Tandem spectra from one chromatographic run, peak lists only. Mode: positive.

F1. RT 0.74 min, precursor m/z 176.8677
80.9481|100.0 82.9451|42.6 121.9851|6.8 136.0011|13.2 139.9956|7.3 154.0116|16.3

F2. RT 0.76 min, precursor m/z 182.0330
99.9799|10.2 117.9905|100.0 136.0011|88.3 141.0065|12.3 159.0172|11.4

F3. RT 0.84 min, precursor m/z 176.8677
80.9481|100.0 82.9451|45.6 136.0010|12.7 139.9953|2.2 154.0116|14.2 159.0621|3.1

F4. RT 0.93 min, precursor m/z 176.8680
80.9481|100.0 82.9451|42.1 128.9510|5.3 131.0191|4.8 136.0012|15.4 146.9612|4.0 153.9373|4.0 154.0117|16.1 154.0348|3.5 159.0495|2.4

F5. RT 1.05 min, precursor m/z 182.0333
99.9798|8.8 117.9905|100.0 136.0011|91.0 141.0063|10.7 159.0171|12.3 164.0701|2.8

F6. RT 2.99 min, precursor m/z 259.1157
79.0546|1.6 85.0288|1.4 95.0494|2.3 109.0651|2.2 111.0445|2.1 121.0652|2.0 135.0809|2.1 152.0709|1.6 154.0873|2.8 157.1006|1.5 167.0707|2.9 177.0544|1.5 181.0869|1.8 195.0654|2.5 197.0809|1.6 227.0891|2.1 241.1068|2.4 259.1160|100.0

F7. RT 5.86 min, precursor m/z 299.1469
95.0857|7.5 97.0649|9.6 109.0648|10.3 111.0441|6.4 111.0805|6.1 123.0807|9.6 131.0855|5.8 139.0745|7.9 153.0912|12.1 179.0698|5.6 189.1278|7.5 193.1226|6.7 207.1010|6.1 211.0950|7.2 245.1180|7.5 263.1266|10.0 282.1415|8.2 299.1487|100.0

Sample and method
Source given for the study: environmental samples
MS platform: Q Exactive
Extract: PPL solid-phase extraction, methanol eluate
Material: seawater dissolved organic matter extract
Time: initial
Setting: dark incubation experiment
Dataset: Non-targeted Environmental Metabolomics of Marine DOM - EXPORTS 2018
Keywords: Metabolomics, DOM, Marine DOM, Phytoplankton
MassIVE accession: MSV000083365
